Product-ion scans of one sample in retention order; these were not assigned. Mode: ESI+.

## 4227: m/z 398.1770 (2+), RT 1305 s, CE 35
```
375.352 <999>
369.864 <414>
384.405 <163>
614.219 <77>
376.390 <73>
346.888 <48>
389.075 <45>
182.117 <30>
```

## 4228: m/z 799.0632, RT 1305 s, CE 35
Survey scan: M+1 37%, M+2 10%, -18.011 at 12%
```
337.051 <999>
338.087 <110>
319.056 <101>
781.062 <92>
780.353 <70>
463.025 <56>
273.018 <56>
245.081 <47>
782.056 <37>
275.176 <37>
```

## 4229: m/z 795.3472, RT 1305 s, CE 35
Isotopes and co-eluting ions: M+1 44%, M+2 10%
```
778.141 <999>
537.138 <983>
299.178 <807>
779.202 <407>
538.194 <225>
396.190 <148>
557.278 <133>
540.244 <128>
378.207 <117>
760.199 <116>
```

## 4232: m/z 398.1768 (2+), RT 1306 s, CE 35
```
375.231 <999>
369.869 <534>
375.870 <359>
384.176 <176>
614.195 <91>
384.837 <79>
346.914 <68>
389.400 <53>
615.273 <34>
219.167 <34>
```

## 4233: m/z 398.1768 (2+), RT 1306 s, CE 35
```
375.378 <999>
369.878 <409>
384.403 <186>
376.307 <88>
614.253 <67>
346.903 <67>
389.338 <56>
370.883 <36>
```

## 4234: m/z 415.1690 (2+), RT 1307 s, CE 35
```
537.194 <999>
401.192 <839>
710.210 <656>
682.211 <634>
293.093 <563>
401.888 <506>
266.200 <366>
538.161 <319>
536.071 <306>
120.102 <245>
```

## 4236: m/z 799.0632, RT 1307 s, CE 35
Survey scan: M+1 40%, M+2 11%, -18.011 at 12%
```
337.048 <999>
781.046 <141>
319.124 <115>
272.987 <68>
463.108 <64>
445.084 <48>
275.094 <48>
245.027 <43>
```

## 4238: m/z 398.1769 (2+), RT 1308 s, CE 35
```
375.393 <999>
384.408 <281>
369.698 <241>
370.445 <134>
710.189 <119>
537.179 <118>
682.245 <91>
614.269 <65>
346.847 <65>
389.616 <61>
```

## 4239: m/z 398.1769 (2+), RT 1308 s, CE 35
```
375.204 <999>
384.399 <496>
375.951 <435>
369.632 <416>
710.183 <300>
537.227 <259>
682.242 <195>
370.290 <150>
711.249 <123>
259.118 <107>
```

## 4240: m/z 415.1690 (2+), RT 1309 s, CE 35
```
537.184 <999>
401.127 <741>
710.205 <523>
682.210 <501>
293.143 <460>
401.879 <405>
266.172 <313>
538.165 <268>
536.023 <252>
120.056 <242>
```

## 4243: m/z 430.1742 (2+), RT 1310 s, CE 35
```
407.405 <999>
421.332 <697>
772.188 <473>
416.201 <259>
773.195 <221>
412.222 <178>
249.055 <176>
416.929 <117>
339.825 <115>
373.137 <101>
```

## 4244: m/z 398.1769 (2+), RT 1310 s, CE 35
```
375.351 <999>
710.232 <985>
384.172 <776>
537.160 <666>
682.197 <581>
369.893 <364>
384.871 <341>
711.209 <282>
259.181 <274>
683.277 <244>
```

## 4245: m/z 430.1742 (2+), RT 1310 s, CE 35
```
407.399 <999>
421.334 <659>
772.168 <422>
249.039 <193>
773.218 <186>
416.177 <182>
412.210 <174>
373.088 <99>
416.848 <95>
408.364 <84>
```

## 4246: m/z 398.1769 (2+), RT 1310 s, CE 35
```
710.195 <999>
537.186 <866>
384.079 <797>
375.251 <679>
682.249 <613>
384.860 <475>
711.217 <433>
369.848 <368>
259.158 <336>
375.870 <302>
```

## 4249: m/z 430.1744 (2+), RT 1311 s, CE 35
```
407.400 <999>
421.161 <463>
772.206 <409>
416.162 <234>
421.806 <200>
773.209 <194>
249.086 <189>
412.111 <154>
416.782 <108>
373.279 <93>
```

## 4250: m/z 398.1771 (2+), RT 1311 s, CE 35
```
384.394 <999>
710.217 <991>
537.175 <872>
682.212 <650>
375.360 <600>
711.204 <438>
259.114 <353>
683.254 <260>
538.239 <235>
369.803 <214>
```

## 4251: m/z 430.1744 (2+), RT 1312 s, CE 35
```
407.269 <999>
421.349 <834>
772.206 <530>
416.334 <413>
407.890 <344>
773.201 <247>
412.209 <242>
249.086 <226>
373.116 <125>
339.782 <120>
```

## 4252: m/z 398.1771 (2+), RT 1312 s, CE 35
```
710.197 <999>
384.177 <953>
537.194 <856>
682.204 <682>
375.435 <609>
711.171 <391>
384.997 <381>
259.130 <352>
369.812 <283>
683.213 <251>
```

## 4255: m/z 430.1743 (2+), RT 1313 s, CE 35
```
407.181 <999>
421.330 <927>
772.172 <665>
407.879 <651>
416.191 <311>
412.226 <292>
773.223 <273>
249.063 <261>
373.185 <166>
416.818 <134>
```

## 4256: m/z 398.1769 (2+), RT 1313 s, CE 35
```
384.334 <999>
710.226 <856>
537.182 <715>
375.412 <616>
682.241 <540>
711.199 <357>
259.115 <295>
683.262 <254>
369.914 <236>
232.229 <230>
```

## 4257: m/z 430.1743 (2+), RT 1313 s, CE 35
```
407.385 <999>
421.345 <629>
772.186 <415>
416.371 <293>
773.208 <211>
249.121 <196>
412.261 <177>
408.356 <111>
373.065 <88>
269.141 <78>
```

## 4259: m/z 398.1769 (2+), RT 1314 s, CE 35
```
384.369 <999>
710.177 <938>
537.178 <748>
375.358 <655>
682.240 <632>
711.269 <347>
259.143 <294>
369.851 <290>
683.269 <240>
538.203 <216>
```

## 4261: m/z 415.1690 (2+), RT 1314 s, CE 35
```
386.844 <999>
392.208 <833>
392.829 <430>
401.310 <168>
430.126 <154>
363.922 <139>
219.049 <129>
343.190 <104>
406.277 <93>
324.831 <76>
```

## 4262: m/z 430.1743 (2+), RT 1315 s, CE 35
```
407.378 <999>
421.153 <397>
772.148 <391>
416.325 <260>
773.216 <206>
412.224 <204>
249.050 <178>
421.770 <175>
373.186 <96>
408.285 <82>
```

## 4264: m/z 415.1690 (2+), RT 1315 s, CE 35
```
392.349 <999>
386.866 <939>
401.319 <154>
430.184 <109>
406.053 <99>
219.057 <97>
363.925 <92>
393.348 <84>
343.167 <83>
324.652 <69>
```

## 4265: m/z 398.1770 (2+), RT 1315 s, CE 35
```
710.197 <999>
384.162 <875>
375.156 <849>
537.188 <783>
682.220 <669>
369.808 <393>
259.156 <321>
536.075 <200>
711.197 <177>
232.191 <174>
```

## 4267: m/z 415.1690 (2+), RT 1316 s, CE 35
```
392.404 <999>
386.855 <850>
401.196 <123>
363.906 <121>
430.153 <112>
219.049 <98>
393.257 <93>
343.130 <82>
406.319 <76>
324.800 <76>
```

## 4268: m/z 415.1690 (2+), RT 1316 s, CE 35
```
386.863 <999>
392.218 <771>
392.851 <511>
401.376 <165>
430.189 <138>
219.153 <115>
406.294 <111>
343.145 <95>
387.869 <85>
363.715 <67>
```

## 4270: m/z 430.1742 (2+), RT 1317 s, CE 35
```
421.332 <999>
407.239 <869>
772.178 <702>
407.855 <565>
412.234 <390>
249.135 <262>
773.193 <250>
416.184 <232>
416.817 <165>
373.093 <111>
```

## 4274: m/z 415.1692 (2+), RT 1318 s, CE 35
```
392.395 <999>
386.876 <843>
401.381 <149>
219.087 <107>
363.927 <100>
430.194 <97>
343.094 <89>
324.814 <84>
393.299 <76>
406.080 <60>
```

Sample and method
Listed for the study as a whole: Jatropha curcas, blank sample
Instrument: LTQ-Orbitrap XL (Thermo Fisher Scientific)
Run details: organism: Jatropha curcas; isolate: KDRI2022_SE15_JC0002; dev stage: stage 2; tissue: fruit
Study: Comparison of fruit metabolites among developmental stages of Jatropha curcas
